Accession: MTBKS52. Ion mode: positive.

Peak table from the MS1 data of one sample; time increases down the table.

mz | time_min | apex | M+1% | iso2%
552.556 | 15.44 | 5.2e1 | - | -
449.279 | 15.44 | 4.9e1 | - | -
620.625 | 15.44 | 4.3e1 | - | -
486.305 | 15.44 | 2.2e1 | - | -
537.537 | 15.44 | 2.0e1 | - | -
100.958 | 15.44 | 2.0e1 | - | -
619.591 | 15.44 | 1.9e1 | - | -
509.500 | 15.44 | 1.8e1 | - | -
558.503 | 15.44 | 1.6e1 | - | -
584.633 | 15.44 | 1.4e1 | - | -
576.566 | 15.45 | 4.3e1 | - | -
590.571 | 15.45 | 4.2e1 | - | -
606.607 | 15.45 | 4.2e1 | - | -
624.637 | 15.45 | 3.5e1 | - | -
593.592 | 15.45 | 3.1e1 | - | -
588.550 | 15.45 | 3.1e1 | - | -
512.520 | 15.45 | 2.6e1 | - | -
529.254 | 15.45 | 2.1e1 | - | -
563.551 | 15.45 | 2.1e1 | - | -
549.509 | 15.45 | 2.1e1 | - | -
497.507 | 15.45 | 1.6e1 | - | -
603.556 | 15.45 | 1.4e1 | - | -
592.587 | 15.46 | 3.8e1 | - | -
465.266 | 15.46 | 3.7e1 | - | -
991.557 | 15.46 | 2.9e1 | - | -
586.531 | 15.46 | 2.4e1 | - | -
468.284 | 15.46 | 1.9e1 | - | -
642.622 | 15.46 | 1.7e1 | - | -
484.500 | 15.46 | 1.6e1 | - | -
111.979 | 15.46 | 1.2e1 | - | -
485.291 | 15.47 | 5.9e1 | - | -
608.617 | 15.47 | 4.3e1 | - | -
580.221 | 15.47 | 4.1e1 | - | -
631.601 | 15.47 | 1.9e1 | - | -
639.155 | 15.47 | 1.8e1 | - | -
480.455 | 15.47 | 1.4e1 | - | -
105.958 | 15.47 | 1.3e1 | - | -
574.537 | 15.48 | 3.4e1 | - | -
542.218 | 15.48 | 3.0e1 | - | -
658.628 | 15.48 | 2.9e1 | - | -
551.552 | 15.48 | 2.7e1 | - | -
117.964 | 15.48 | 2.4e1 | - | -
565.566 | 15.48 | 2.3e1 | - | -
165.995 | 15.48 | 3.4e1 | - | -
539.215 | 15.48 | 2.8e1 | - | -
518.479 | 15.48 | 1.9e1 | - | -
304.981 | 15.48 | 1.8e1 | - | -
449.272 | 15.49 | 4.4e1 | - | -
567.571 | 15.49 | 3.1e1 | - | -
317.288 | 15.49 | 2.5e1 | - | -
102.510 | 15.49 | 1.8e1 | - | -
992.576 | 15.49 | 1.5e1 | - | -
137.973 | 15.49 | 1.4e1 | - | -
494.471 | 15.50 | 2.6e1 | - | -
616.581 | 15.50 | 2.5e1 | - | -
676.681 | 15.50 | 2.1e1 | - | -
435.263 | 15.50 | 1.7e1 | - | -
645.631 | 15.50 | 1.4e1 | - | -
596.616 | 15.51 | 3.6e1 | - | -
534.502 | 15.51 | 3.0e1 | - | -
715.199 | 15.51 | 2.4e1 | - | -
523.522 | 15.51 | 1.9e1 | - | -
511.505 | 15.51 | 1.9e1 | - | -
112.085 | 15.51 | 1.3e1 | - | -
101.967 | 15.51 | 1.1e1 | - | -
636.648 | 15.52 | 3.6e1 | - | -
496.491 | 15.52 | 2.9e1 | - | -
595.604 | 15.52 | 2.2e1 | - | -
642.588 | 15.52 | 2.1e1 | - | -
544.213 | 15.52 | 1.9e1 | - | -
549.524 | 15.52 | 1.9e1 | - | -
677.675 | 15.52 | 1.6e1 | - | -
146.981 | 15.53 | 3.2e1 | - | -
539.207 | 15.53 | 2.8e1 | - | -
579.578 | 15.53 | 2.8e1 | - | -
561.529 | 15.53 | 1.5e1 | - | -
550.222 | 15.53 | 1.3e1 | - | -
109.519 | 15.53 | 1.1e1 | - | -
610.641 | 15.53 | 3.7e1 | - | -
542.207 | 15.53 | 2.8e1 | - | -
581.585 | 15.53 | 2.5e1 | - | -
630.606 | 15.53 | 2.5e1 | - | -
486.516 | 15.53 | 1.1e1 | - | -
498.507 | 15.54 | 2.6e1 | - | -
453.794 | 15.54 | 2.3e1 | - | -
992.563 | 15.54 | 1.7e1 | - | -
589.559 | 15.54 | 1.7e1 | - | -
578.575 | 15.55 | 5.0e1 | - | -
186.988 | 15.55 | 4.5e1 | - | -
526.536 | 15.55 | 3.8e1 | - | -
605.575 | 15.55 | 2.6e1 | - | -
537.524 | 15.55 | 2.0e1 | - | -
546.509 | 15.57 | 2.9e1 | 52 | -
565.557 | 15.57 | 2.3e1 | - | -
487.393 | 15.57 | 1.2e1 | - | -
524.525 | 15.58 | 4.8e1 | - | -
562.548 | 15.58 | 4.1e1 | 49 | -
142.994 | 15.58 | 3.8e1 | - | -
509.286 | 15.58 | 2.4e1 | - | -
100.959 | 15.58 | 2.2e1 | - | -
647.629 | 15.58 | 2.2e1 | - | -
583.604 | 15.58 | 1.8e1 | - | -
505.461 | 15.58 | 1.0e1 | - | -
554.566 | 15.59 | 4.4e1 | - | -
522.519 | 15.59 | 3.9e1 | - | -
494.483 | 15.59 | 2.3e1 | - | -
520.488 | 15.59 | 2.2e1 | - | -
589.184 | 15.59 | 1.4e1 | - | -
637.316 | 15.59 | 1.1e1 | - | -
111.775 | 15.59 | 1.0e1 | - | -
245.889 | 15.59 | 3.3e1 | - | -
600.439 | 15.59 | 3.0e1 | - | -
646.636 | 15.59 | 2.9e1 | - | -
546.520 | 15.59 | 2.5e1 | - | -
484.496 | 15.59 | 2.3e1 | - | -
542.561 | 15.59 | 1.6e1 | - | -
606.613 | 15.60 | 4.5e1 | - | -
505.264 | 15.60 | 3.6e1 | - | -
186.985 | 15.61 | 3.5e1 | - | -
658.634 | 15.61 | 2.4e1 | 56 | -
544.494 | 15.61 | 1.3e1 | - | -
634.633 | 15.62 | 4.5e1 | - | -
146.985 | 15.62 | 3.7e1 | - | -
522.507 | 15.62 | 3.5e1 | - | -
588.560 | 15.62 | 3.0e1 | - | -
506.475 | 15.62 | 2.2e1 | - | -
447.263 | 15.62 | 2.0e1 | - | -
663.666 | 15.62 | 1.6e1 | - | -
566.573 | 15.63 | 5.3e1 | - | -
562.537 | 15.63 | 4.0e1 | - | -
568.595 | 15.63 | 3.7e1 | - | -
534.516 | 15.63 | 3.2e1 | - | -
633.615 | 15.63 | 2.8e1 | - | -
577.562 | 15.63 | 2.5e1 | - | -
688.686 | 15.63 | 1.9e1 | - | -
555.559 | 15.64 | 1.9e1 | - | -
113.519 | 15.64 | 1.6e1 | - | -
102.508 | 15.64 | 1.2e1 | - | -
564.565 | 15.64 | 6.0e1 | - | -
604.583 | 15.64 | 4.4e1 | - | -
543.222 | 15.64 | 3.1e1 | - | -
621.611 | 15.64 | 2.4e1 | - | -
103.958 | 15.64 | 1.8e1 | - | -
513.540 | 15.64 | 1.4e1 | - | -
969.562 | 15.64 | 1.3e1 | - | -
592.597 | 15.65 | 5.5e1 | 50 | -
284.918 | 15.65 | 3.6e1 | - | -
570.586 | 15.65 | 2.0e1 | - | -
509.492 | 15.65 | 2.0e1 | - | -
576.555 | 15.66 | 4.8e1 | - | -
529.255 | 15.66 | 3.0e1 | - | -
650.656 | 15.66 | 2.9e1 | - | -
101.012 | 15.66 | 2.9e1 | - | -
532.499 | 15.66 | 2.8e1 | - | -
609.626 | 15.66 | 2.6e1 | - | -
142.997 | 15.66 | 2.5e1 | - | -
670.638 | 15.66 | 1.8e1 | - | -
149.030 | 15.66 | 1.4e1 | - | -
528.561 | 15.67 | 2.0e1 | - | -
584.614 | 15.67 | 2.0e1 | - | -
662.664 | 15.68 | 2.7e1 | - | -
539.546 | 15.68 | 2.1e1 | - | -
102.132 | 15.68 | 2.0e1 | - | -
468.290 | 15.68 | 1.3e1 | - | -
718.733 | 15.68 | 1.2e1 | - | -
580.220 | 15.69 | 2.5e1 | - | -
709.127 | 15.69 | 1.5e1 | - | -
684.662 | 15.69 | 1.2e1 | - | -
182.970 | 15.69 | 5.7e1 | - | -
624.645 | 15.69 | 3.7e1 | - | -
586.550 | 15.69 | 2.1e1 | - | -
607.620 | 15.69 | 2.0e1 | - | -
715.213 | 15.69 | 1.8e1 | - | -
582.604 | 15.70 | 4.1e1 | - | -
524.532 | 15.70 | 3.8e1 | - | -
676.676 | 15.70 | 2.8e1 | - | -
110.023 | 15.70 | 1.7e1 | - | -
604.591 | 15.71 | 4.9e1 | 50 | -
186.984 | 15.71 | 3.9e1 | - | -
562.548 | 15.71 | 3.8e1 | - | -
648.656 | 15.71 | 3.5e1 | - | -
649.661 | 15.71 | 2.7e1 | - | -
658.644 | 15.71 | 2.6e1 | - | -
183.969 | 15.71 | 1.2e1 | - | -
606.602 | 15.72 | 6.0e1 | - | -
508.490 | 15.72 | 3.6e1 | - | -
758.491 | 15.72 | 3.4e1 | - | -
664.685 | 15.72 | 3.0e1 | - | -
842.542 | 15.72 | 2.5e1 | - | -
475.259 | 15.72 | 1.9e1 | - | -
841.528 | 15.73 | 6.1e1 | - | -
763.448 | 15.73 | 5.1e1 | - | -
574.534 | 15.73 | 4.8e1 | - | -
602.571 | 15.73 | 3.9e1 | - | -
103.959 | 15.73 | 1.8e1 | - | -
365.282 | 15.74 | 4.8e1 | 30 | -
662.678 | 15.74 | 3.3e1 | - | -
616.593 | 15.74 | 2.9e1 | - | -
115.969 | 15.74 | 2.6e1 | - | -
609.623 | 15.74 | 2.5e1 | - | -
